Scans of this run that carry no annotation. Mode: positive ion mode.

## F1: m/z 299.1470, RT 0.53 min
59.079 35
111.044 46
167.071 134
239.101 107
252.211 48
299.147 999

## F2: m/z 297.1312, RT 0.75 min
51.291 45
52.552 57
71.394 63
73.743 52
78.216 72
78.220 130
94.821 62
104.554 58
105.225 67
145.659 58
275.155 64
297.130 999

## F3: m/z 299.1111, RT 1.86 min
73.976 48
95.049 147
97.065 85
99.044 163
123.042 105
135.081 47
147.119 51
181.088 56
197.081 123
251.127 77
263.092 59
281.138 137
299.111 999

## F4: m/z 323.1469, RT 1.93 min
85.963 49
121.102 51
313.085 131
313.119 132
323.148 999

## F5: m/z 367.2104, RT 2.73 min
93.070 78
95.049 60
99.044 138
107.086 57
109.065 98
111.080 53
123.081 112
133.101 66
149.096 99
153.091 59
161.096 63
165.091 116
183.102 91
221.117 65
331.191 112
349.163 60
349.201 98
367.210 999

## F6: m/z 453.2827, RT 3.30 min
81.070 62
95.050 68
95.086 48
99.045 48
121.101 50
125.097 56
127.075 50
313.149 111
313.181 114
313.213 64
435.273 86
453.284 999

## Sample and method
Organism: Homo sapiens
Instrument: Q Exactive
Material: skin swab
Project: Pharm vs Control Skin study
Accession: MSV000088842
